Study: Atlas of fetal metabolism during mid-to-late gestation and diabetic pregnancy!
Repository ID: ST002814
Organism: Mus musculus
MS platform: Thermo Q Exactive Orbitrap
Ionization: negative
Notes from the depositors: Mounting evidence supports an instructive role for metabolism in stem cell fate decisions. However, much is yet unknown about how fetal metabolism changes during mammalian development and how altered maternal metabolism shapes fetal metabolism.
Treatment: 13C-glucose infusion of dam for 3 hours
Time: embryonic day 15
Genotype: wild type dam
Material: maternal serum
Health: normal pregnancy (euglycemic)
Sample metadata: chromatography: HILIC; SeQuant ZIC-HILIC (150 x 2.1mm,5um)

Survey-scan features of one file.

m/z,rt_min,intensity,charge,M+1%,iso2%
311.1675,19.04,1.9e4,-,-,-
264.9072,19.11,1.9e4,-,-,-
342.8712,19.16,2.2e4,-,-,-
182.9803,19.16,1.8e4,-,-,-
194.9044,19.23,5.5e4,-,-,-
158.9424,19.23,4.3e4,-,-,-
182.9893,19.28,9.3e4,-,-,-
116.9269,19.28,8.7e4,-,-,-
184.9516,19.46,2.3e4,-,-,-
182.9979,19.46,2.1e4,-,-,-
182.8989,19.58,7.6e4,-,-,-
183.0302,19.58,6.8e4,-,-,-
184.8947,19.58,2.5e4,-,-,-
438.8590,19.58,1.7e4,-,-,-
260.9223,19.64,2.5e4,-,-,-
94.9696,19.64,1.8e4,-,-,-
182.9375,19.71,8.8e4,-,-,-
184.9341,19.71,3.1e4,-,-,-
276.9001,19.76,4.2e4,-,-,-
182.9812,19.76,2.0e4,-,-,-
101.0592,19.88,3.2e5,-,-,-
103.9973,19.88,2.1e4,-,-,-
376.8588,19.94,7.7e4,-,-,-
182.9449,19.94,2.3e4,-,-,-
118.9499,20.01,3.0e4,-,-,-
336.8665,20.06,8.3e4,-,-,-
183.0272,20.12,8.7e4,-,-,-
520.8065,20.12,2.9e4,-,-,-
184.9864,20.24,3.3e4,-,-,-
182.9900,20.30,9.5e4,-,-,-
294.9103,20.30,7.3e4,-,-,-
498.8239,20.30,2.6e4,-,-,-
416.8307,20.30,2.2e4,-,-,-
160.9632,20.35,4.0e4,-,-,-
178.9740,20.35,3.9e4,-,-,-
198.9481,20.35,3.3e4,-,-,-
436.8239,20.41,3.3e4,-,-,-
320.8893,20.41,2.8e4,-,-,-
415.8431,20.41,1.8e4,-,-,-
255.9175,20.47,3.4e4,-,-,-
182.9345,20.53,8.7e4,-,-,-
315.8838,20.53,3.6e4,-,-,-
176.9403,20.53,3.0e4,-,-,-
182.9984,20.53,1.7e4,-,-,-
256.9012,20.59,2.9e4,-,-,-
254.9296,20.71,3.7e4,-,-,-
182.9789,20.71,2.6e4,-,-,-
182.8965,20.76,8.6e4,-,-,-
183.0266,20.76,7.2e4,-,-,-
492.8333,20.82,1.9e4,-,-,-
182.9552,20.88,6.9e4,-,-,-
182.9925,20.88,3.5e4,-,-,-
184.8927,20.94,2.9e4,-,-,-
198.9162,20.94,1.7e4,-,-,-
256.9147,21.00,2.3e4,-,-,-
316.8814,21.00,2.0e4,-,-,-
393.8607,21.00,1.8e4,-,-,-
136.9605,21.00,1.8e4,-,-,-
354.8769,21.05,1.4e5,-,-,-
329.9230,21.05,5.4e4,-,-,-
182.9372,21.11,8.6e4,-,-,-
184.9527,21.11,2.4e4,-,-,-
250.9465,21.17,4.9e5,-,-,-
254.9180,21.17,3.1e5,-,-,-
194.9509,21.17,2.1e5,-,-,-
174.9658,21.17,1.8e4,-,-,-
276.9247,21.23,3.4e4,-,-,-
194.9630,21.23,3.1e4,-,-,-
355.8765,21.23,2.3e4,-,-,-
314.8846,21.29,2.0e5,-,-,-
183.0294,21.29,8.3e4,-,-,-
251.9460,21.29,5.2e4,-,-,-
330.9205,21.29,3.5e4,-,-,-
566.8380,21.29,1.7e4,-,-,-
101.0592,21.34,3.2e5,-,-,-
392.8615,21.34,7.5e4,-,-,-
414.8431,21.34,6.7e4,-,-,-
96.9585,21.34,1.9e4,-,-,-
182.9550,21.46,7.3e4,-,-,-
182.9983,21.46,2.0e4,-,-,-
232.9483,21.52,4.7e4,-,-,-
184.9517,21.52,2.4e4,-,-,-
408.8989,21.52,1.8e4,-,-,-
182.9454,21.58,2.1e4,-,-,-
120.9707,21.64,2.2e5,-,-,-
134.9839,21.64,9.4e4,-,-,-
182.9302,21.64,6.1e4,-,-,-
288.0692,21.69,2.0e4,-,-,-
328.9235,21.75,3.4e5,-,-,-
370.8921,21.75,2.7e4,-,-,-
354.9019,21.75,2.2e4,-,-,-
172.9688,21.81,4.3e5,-,-,-
154.9581,21.81,1.0e5,-,-,-
182.8961,21.81,8.1e4,-,-,-
78.9574,21.81,2.1e4,-,-,-
234.9436,21.86,5.1e4,-,-,-
252.9434,21.86,3.7e4,-,-,-
332.8948,21.92,9.7e4,-,-,-
184.9516,21.92,2.4e4,-,-,-
94.9817,21.92,1.7e4,-,-,-
